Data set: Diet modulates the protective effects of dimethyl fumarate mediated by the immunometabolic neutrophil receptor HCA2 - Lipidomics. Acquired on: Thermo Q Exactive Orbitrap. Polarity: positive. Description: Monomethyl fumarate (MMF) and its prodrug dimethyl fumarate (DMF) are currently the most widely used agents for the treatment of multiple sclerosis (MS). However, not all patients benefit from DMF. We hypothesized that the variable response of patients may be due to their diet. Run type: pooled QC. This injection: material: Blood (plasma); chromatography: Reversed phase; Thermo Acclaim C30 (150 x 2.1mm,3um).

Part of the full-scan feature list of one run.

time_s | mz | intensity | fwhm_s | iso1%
800 | 1011.5995 | 1.3e5 | 13 | -
802 | 570.5482 | 2.2e6 | 13 | 40
802 | 807.6362 | 1.7e6 | 16 | 53
802 | 822.6370 | 1.5e6 | 21 | 48
802 | 605.5856 | 1.2e6 | 11 | 38
802 | 1198.0932 | 1.1e6 | 11 | 82
802 | 860.6151 | 9.6e5 | 16 | 52
802 | 875.6246 | 4.1e5 | 16 | 49
802 | 972.5923 | 2.9e5 | 42 | 66
802 | 928.6035 | 2.4e5 | 18 | 60
802 | 844.6208 | 2.3e5 | 18 | 48
802 | 569.5421 | 1.3e5 | 9 | -
802 | 922.5958 | 1.3e5 | 12 | -
802 | 346.3334 | 1.2e5 | 11 | -
802 | 1424.1692 | 1.2e5 | 8 | -
802 | 299.2582 | 1.2e5 | 11 | -
802 | 772.5875 | 1.2e5 | 15 | -
802 | 1176.5535 | 1.1e5 | 18 | -
802 | 576.5717 | 1.0e5 | 10 | -
802 | 633.6167 | 9.9e4 | 11 | -
804 | 609.5346 | 6.6e5 | 11 | -
804 | 626.5149 | 5.4e5 | 11 | 29
804 | 790.5347 | 2.1e5 | 14 | 48
804 | 678.5286 | 1.8e5 | 11 | 47
804 | 1108.5677 | 1.5e5 | 22 | -
804 | 943.6121 | 1.3e5 | 14 | 58
804 | 1079.5870 | 1.1e5 | 14 | -
806 | 746.5717 | 1.0e6 | 13 | 47
806 | 798.6388 | 7.7e5 | 26 | 58
806 | 605.5519 | 5.1e5 | 13 | 40
806 | 768.5539 | 2.7e5 | 13 | 50
806 | 780.6291 | 2.4e5 | 27 | -
806 | 837.6832 | 1.2e5 | 19 | -
806 | 858.5242 | 9.7e4 | 12 | 59
806 | 926.5125 | 9.2e4 | 23 | 52
808 | 667.5289 | 3.0e5 | 24 | 45
808 | 890.6663 | 1.7e5 | 18 | 62
808 | 790.5429 | 1.7e5 | 14 | 60
808 | 603.4975 | 9.4e4 | 12 | -
808 | 662.5740 | 8.7e4 | 29 | -
810 | 1470.9086 | 1.5e5 | 13 | 71
810 | 1492.8896 | 8.6e4 | 13 | 82
811 | 824.6536 | 1.0e6 | 25 | -
811 | 942.6974 | 2.3e5 | 12 | 66
811 | 641.5888 | 1.2e5 | 15 | 59
813 | 790.6560 | 3.0e5 | 12 | 50
813 | 808.6701 | 2.6e5 | 12 | 52
813 | 628.6043 | 1.6e5 | 12 | 45
814 | 830.6499 | 1.4e6 | 12 | 53
815 | 825.6573 | 5.4e5 | 22 | 22
817 | 872.6549 | 2.8e5 | 18 | -
817 | 553.4608 | 1.3e5 | 10 | 44
817 | 548.5056 | 1.1e5 | 13 | 37
817 | 569.4349 | 1.0e5 | 9 | 34
817 | 629.5136 | 9.0e4 | 17 | 53
817 | 968.7135 | 9.0e4 | 14 | -
820 | 765.5630 | 1.0e5 | 11 | -
821 | 873.6571 | 1.7e5 | 18 | -
821 | 766.5736 | 8.9e4 | 14 | 49
823 | 565.5683 | 5.1e5 | 11 | 38
823 | 587.5502 | 3.8e5 | 11 | 43
823 | 810.6384 | 1.5e5 | 17 | -
823 | 316.1887 | 1.1e5 | 78 | -
824 | 665.5888 | 1.8e5 | 14 | 46
824 | 852.6465 | 1.3e5 | 17 | 53
824 | 761.6550 | 1.0e5 | 16 | 49
830 | 639.5727 | 1.3e5 | 14 | 54
830 | 855.6249 | 1.0e5 | 13 | 52
831 | 831.6965 | 5.0e5 | 14 | 53
831 | 826.6322 | 4.4e5 | 17 | 54
831 | 853.6830 | 1.3e5 | 13 | 50
833 | 821.6527 | 1.4e6 | 16 | 47
833 | 846.6391 | 1.1e6 | 19 | 59
833 | 889.6412 | 3.6e5 | 16 | 46
833 | 805.6389 | 1.5e5 | 15 | 33
833 | 957.6292 | 1.5e5 | 17 | 51
833 | 868.6217 | 1.4e5 | 16 | 69
833 | 756.5925 | 1.1e5 | 11 | 50
833 | 1025.6171 | 1.0e5 | 16 | 48
833 | 860.5796 | 9.2e4 | 11 | 57
834 | 1470.9092 | 2.7e6 | 10 | 75
834 | 1492.8906 | 1.5e6 | 10 | 84
834 | 1487.9361 | 1.2e6 | 10 | 81
834 | 1514.8718 | 4.0e5 | 12 | 88
834 | 768.9313 | 3.8e5 | 14 | 90
834 | 1582.8605 | 2.2e5 | 14 | 92
834 | 1599.8520 | 9.9e4 | 10 | 101
836 | 866.6696 | 6.5e5 | 14 | 59
836 | 682.6365 | 2.4e5 | 11 | 39
836 | 964.7333 | 9.4e4 | 12 | 52
837 | 844.6898 | 2.1e5 | 13 | 57
837 | 814.6929 | 1.3e5 | 13 | -
843 | 780.5937 | 5.5e5 | 13 | 54
843 | 1010.7248 | 1.4e5 | 10 | 59
843 | 824.5572 | 1.4e5 | 13 | 51
845 | 667.5296 | 9.7e5 | 13 | 47
845 | 776.6196 | 4.5e5 | 20 | 55
845 | 693.5453 | 3.7e5 | 12 | 43
845 | 805.6821 | 2.3e5 | 14 | 56
845 | 662.5744 | 2.1e5 | 13 | 48
845 | 829.6844 | 1.8e5 | 14 | 54
845 | 830.6088 | 1.7e5 | 13 | 69
845 | 802.5782 | 1.3e5 | 13 | 51
845 | 688.5901 | 9.4e4 | 12 | 56
845 | 683.5035 | 8.8e4 | 13 | 48
848 | 874.6710 | 3.2e5 | 20 | 53
848 | 656.6210 | 1.3e5 | 11 | 49
848 | 826.6617 | 1.3e5 | 19 | 52
848 | 754.5775 | 1.2e5 | 14 | 44
848 | 768.5926 | 1.2e5 | 17 | -
848 | 818.6758 | 1.1e5 | 10 | 50
852 | 773.6559 | 1.4e6 | 24 | 51
852 | 795.6380 | 3.3e5 | 22 | 46
853 | 506.5308 | 1.5e5 | 11 | 38
856 | 804.5920 | 1.1e6 | 12 | 56
856 | 864.6504 | 3.9e5 | 20 | 61
856 | 1294.3677 | 2.9e5 | 9 | 114
856 | 826.5723 | 2.8e5 | 24 | 51
856 | 848.5576 | 2.4e5 | 12 | 52
856 | 916.5441 | 1.1e5 | 10 | 57
856 | 773.6247 | 9.5e4 | 39 | -
856 | 984.5318 | 9.2e4 | 12 | 62
857 | 840.6492 | 2.1e6 | 22 | 53
857 | 824.6156 | 5.3e5 | 18 | 45
857 | 892.6030 | 2.2e5 | 22 | 52
857 | 862.6314 | 2.1e5 | 18 | 76
857 | 825.6875 | 1.5e5 | 19 | 65
857 | 799.6413 | 1.1e5 | 14 | -
859 | 888.6462 | 1.2e5 | 19 | -
859 | 862.5932 | 1.2e5 | 16 | 32
859 | 884.5757 | 1.1e5 | 17 | 45
859 | 857.6391 | 9.2e4 | 14 | 66
861 | 870.6352 | 2.0e5 | 21 | 54
862 | 866.6639 | 1.1e6 | 21 | 57
862 | 818.6468 | 4.5e5 | 14 | 53
862 | 778.6562 | 9.4e4 | 14 | 70
864 | 848.6531 | 1.8e6 | 22 | 55
864 | 828.6929 | 2.7e5 | 11 | -
865 | 666.6395 | 2.9e5 | 13 | 43
865 | 936.7041 | 1.1e5 | 11 | -
867 | 844.6191 | 1.4e5 | 22 | 67
867 | 852.8538 | 9.2e4 | 25 | -
867 | 894.5579 | 8.9e4 | 15 | -
868 | 569.4326 | 4.3e6 | 15 | 38
868 | 1083.9292 | 2.2e6 | 12 | 73
868 | 641.5869 | 3.6e5 | 21 | 54
868 | 1099.9029 | 3.2e5 | 15 | 87
868 | 535.4719 | 3.1e5 | 10 | 33
868 | 548.5388 | 2.6e5 | 13 | -
868 | 479.4092 | 1.9e5 | 10 | -
868 | 492.4413 | 1.8e5 | 9 | 27
868 | 548.4470 | 1.8e5 | 6 | 33
868 | 832.6215 | 1.2e5 | 14 | 62
868 | 900.6843 | 1.2e5 | 16 | 68
868 | 498.9021 | 9.0e4 | 84 | -
870 | 531.4771 | 1.6e6 | 12 | 39
870 | 1078.9738 | 1.4e6 | 9 | 82
870 | 822.6362 | 1.2e6 | 20 | 59
870 | 782.6058 | 1.1e6 | 12 | 55
870 | 590.5510 | 1.4e5 | 13 | 29
870 | 553.4143 | 1.0e5 | 12 | -
871 | 576.5346 | 1.8e6 | 15 | 34
871 | 591.4952 | 1.1e6 | 10 | 38
871 | 749.6247 | 6.0e5 | 19 | 27
871 | 1121.9649 | 1.6e5 | 10 | 80
871 | 852.6444 | 1.6e5 | 14 | -
871 | 962.7216 | 9.8e4 | 14 | -
871 | 680.4805 | 9.3e4 | 31 | 43
871 | 607.3906 | 9.0e4 | 32 | 47
874 | 986.7210 | 1.5e6 | 10 | 74
874 | 1484.9190 | 3.0e5 | 10 | 68
874 | 640.6234 | 2.9e5 | 10 | 42
874 | 792.6308 | 2.8e5 | 16 | 51
874 | 1506.9009 | 2.2e5 | 10 | -
874 | 756.5899 | 2.1e5 | 14 | 63
874 | 752.6393 | 1.2e5 | 17 | 51
874 | 589.5310 | 1.1e5 | 17 | -
874 | 770.6487 | 9.0e4 | 16 | -
874 | 622.6119 | 8.5e4 | 9 | -
875 | 577.5185 | 1.8e6 | 12 | 43
875 | 730.5743 | 6.4e5 | 14 | 43
875 | 1147.9823 | 6.2e5 | 9 | 71
875 | 889.6385 | 2.5e5 | 17 | 56
875 | 1008.7029 | 1.9e5 | 12 | 70
875 | 1030.6847 | 1.1e5 | 9 | 49
877 | 748.6212 | 1.2e6 | 24 | -
877 | 612.5562 | 1.2e6 | 11 | 44
877 | 821.6504 | 8.6e5 | 16 | -
877 | 667.5268 | 7.9e5 | 12 | 45
877 | 1212.0347 | 3.1e5 | 6 | 70
877 | 662.5716 | 2.1e5 | 12 | 42
877 | 1173.9975 | 1.9e5 | 8 | 79
877 | 685.4984 | 1.6e5 | 11 | 47
877 | 774.5396 | 1.5e5 | 12 | 52
877 | 752.5567 | 1.4e5 | 12 | 53
877 | 313.2730 | 1.4e5 | 12 | -
877 | 430.9142 | 1.2e5 | 88 | -
877 | 627.5341 | 1.1e5 | 12 | -
877 | 957.6270 | 1.0e5 | 24 | 74
877 | 838.5926 | 9.2e4 | 20 | 40
